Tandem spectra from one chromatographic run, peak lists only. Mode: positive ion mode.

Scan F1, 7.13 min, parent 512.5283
x=158.969, i=83
x=206.092, i=65
x=216.923, i=50
x=218.930, i=48
x=226.222, i=52
x=228.234, i=62
x=254.252, i=98
x=256.248, i=81
x=256.270, i=87
x=259.841, i=38
x=271.280, i=62
x=283.268, i=98
x=285.001, i=50
x=299.304, i=54
x=468.935, i=58
x=474.976, i=69
x=505.034, i=50
x=509.226, i=42
x=509.503, i=100
x=510.349, i=52
x=510.400, i=40

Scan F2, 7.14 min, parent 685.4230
x=80.948, i=48
x=140.065, i=48
x=200.955, i=52
x=216.929, i=97
x=219.065, i=52
x=226.960, i=82
x=241.102, i=45
x=295.107, i=55
x=307.137, i=68
x=317.209, i=80
x=337.104, i=72
x=344.872, i=58
x=389.006, i=52
x=421.961, i=47
x=430.096, i=77
x=449.085, i=63
x=513.489, i=53
x=516.154, i=65
x=569.349, i=50
x=681.568, i=52
x=683.328, i=47
x=683.644, i=100

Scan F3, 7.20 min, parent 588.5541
x=165.090, i=25
x=178.999, i=26
x=182.976, i=28
x=190.902, i=30
x=195.100, i=20
x=196.864, i=19
x=216.930, i=49
x=226.950, i=32
x=232.956, i=29
x=239.155, i=29
x=254.179, i=30
x=254.829, i=27
x=284.814, i=22
x=299.030, i=22
x=352.180, i=18
x=355.000, i=22
x=390.777, i=26
x=407.253, i=25
x=418.982, i=27
x=585.508, i=22
x=586.548, i=32
x=588.551, i=100

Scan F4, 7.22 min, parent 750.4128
x=138.107, i=10
x=208.889, i=7
x=216.926, i=10
x=218.912, i=7
x=266.000, i=8
x=269.233, i=7
x=286.910, i=8
x=300.120, i=8
x=369.345, i=8
x=383.339, i=10
x=409.239, i=11
x=442.909, i=9
x=493.241, i=10
x=617.115, i=9
x=681.551, i=10
x=708.755, i=8
x=709.381, i=100
x=710.381, i=49
x=711.379, i=31
x=712.383, i=40
x=727.283, i=10
x=747.530, i=20

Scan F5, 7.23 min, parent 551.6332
x=80.947, i=6
x=128.957, i=5
x=162.012, i=8
x=184.182, i=5
x=203.070, i=6
x=216.930, i=6
x=226.953, i=5
x=237.032, i=6
x=237.107, i=5
x=264.925, i=5
x=283.263, i=9
x=298.343, i=11
x=316.843, i=5
x=320.084, i=6
x=364.217, i=6
x=373.113, i=6
x=388.078, i=5
x=457.114, i=5
x=503.755, i=6
x=513.926, i=5
x=549.302, i=5
x=551.631, i=100

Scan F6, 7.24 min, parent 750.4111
x=80.949, i=14
x=158.964, i=7
x=216.912, i=6
x=226.958, i=7
x=243.943, i=9
x=250.862, i=5
x=251.121, i=6
x=389.074, i=5
x=475.359, i=6
x=487.821, i=8
x=489.204, i=6
x=561.135, i=6
x=627.376, i=7
x=636.376, i=6
x=669.945, i=6
x=693.343, i=9
x=694.358, i=7
x=709.377, i=100
x=710.401, i=31
x=711.377, i=53
x=712.403, i=16
x=713.395, i=6

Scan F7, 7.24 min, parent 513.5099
x=80.947, i=20
x=216.921, i=56
x=243.947, i=10
x=255.231, i=18
x=256.266, i=100
x=283.264, i=83
x=284.248, i=16
x=288.996, i=19
x=300.031, i=17
x=317.000, i=12
x=332.849, i=22
x=344.956, i=15
x=449.201, i=16
x=513.512, i=37

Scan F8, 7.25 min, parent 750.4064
x=150.936, i=6
x=158.966, i=8
x=175.111, i=5
x=211.990, i=6
x=271.111, i=6
x=283.257, i=6
x=301.906, i=6
x=342.765, i=5
x=344.867, i=6
x=417.968, i=6
x=446.961, i=6
x=551.071, i=5
x=571.242, i=5
x=609.329, i=6
x=633.437, i=6
x=693.353, i=10
x=709.378, i=100
x=710.379, i=66
x=711.380, i=60
x=712.383, i=26
x=734.855, i=6
x=750.411, i=5

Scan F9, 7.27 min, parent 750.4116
x=173.025, i=7
x=184.079, i=5
x=226.936, i=5
x=286.820, i=7
x=356.893, i=5
x=361.279, i=6
x=376.186, i=6
x=379.868, i=5
x=428.403, i=5
x=443.812, i=5
x=470.667, i=6
x=581.106, i=6
x=648.823, i=5
x=693.372, i=5
x=694.353, i=6
x=709.314, i=8
x=709.382, i=100
x=710.388, i=51
x=711.377, i=63
x=712.383, i=17
x=713.372, i=9
x=750.422, i=8

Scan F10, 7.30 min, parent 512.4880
x=198.129, i=21
x=204.864, i=15
x=216.927, i=18
x=228.229, i=20
x=250.115, i=20
x=256.264, i=100
x=270.802, i=13
x=274.269, i=31
x=283.262, i=45
x=299.291, i=25
x=365.088, i=13
x=379.782, i=12
x=380.918, i=11
x=388.932, i=13
x=449.297, i=15
x=456.238, i=11
x=491.410, i=20
x=509.292, i=13
x=509.562, i=20
x=509.594, i=22
x=509.956, i=15
x=510.503, i=23

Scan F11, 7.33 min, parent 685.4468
x=138.906, i=7
x=147.996, i=5
x=158.965, i=8
x=178.905, i=4
x=184.890, i=5
x=190.972, i=5
x=225.070, i=8
x=264.908, i=7
x=310.174, i=4
x=317.221, i=9
x=318.213, i=4
x=390.805, i=6
x=450.805, i=7
x=470.709, i=4
x=473.837, i=9
x=556.934, i=5
x=563.446, i=4
x=663.526, i=6
x=682.567, i=4
x=682.614, i=5
x=683.441, i=8
x=685.439, i=100

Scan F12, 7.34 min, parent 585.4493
x=80.941, i=6
x=82.946, i=11
x=175.961, i=5
x=178.997, i=5
x=188.957, i=5
x=226.954, i=6
x=257.137, i=8
x=282.275, i=6
x=311.302, i=6
x=349.316, i=6
x=398.367, i=7
x=453.759, i=5
x=473.974, i=5
x=501.392, i=7
x=514.818, i=10
x=527.310, i=5
x=529.361, i=6
x=537.519, i=6
x=583.290, i=6
x=583.376, i=6
x=583.454, i=6
x=585.450, i=100

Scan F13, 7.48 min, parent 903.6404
x=104.110, i=11
x=139.973, i=14
x=174.024, i=10
x=226.953, i=100
x=283.012, i=19
x=336.928, i=9
x=362.927, i=30
x=363.923, i=9
x=432.834, i=15
x=488.893, i=11
x=627.537, i=12
x=634.911, i=13
x=707.773, i=9
x=776.579, i=25
x=812.277, i=16
x=835.656, i=24
x=836.650, i=21
x=836.686, i=22
x=837.700, i=11
x=840.905, i=9
x=899.688, i=13
x=903.638, i=18

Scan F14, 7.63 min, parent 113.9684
x=85.944, i=10
x=90.951, i=17
x=97.010, i=12
x=100.946, i=8
x=107.949, i=6
x=113.968, i=100

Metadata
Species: Homo sapiens
Acquired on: maXis
Preparation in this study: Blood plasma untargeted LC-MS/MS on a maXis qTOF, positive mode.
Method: LC-MS/MS positive mode maXis
Material: blood plasma
Clinical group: after antibiotics
Treatment: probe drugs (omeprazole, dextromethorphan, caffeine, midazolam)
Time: 480 min after dosing
Title: INN - Drug Metabolism Blood
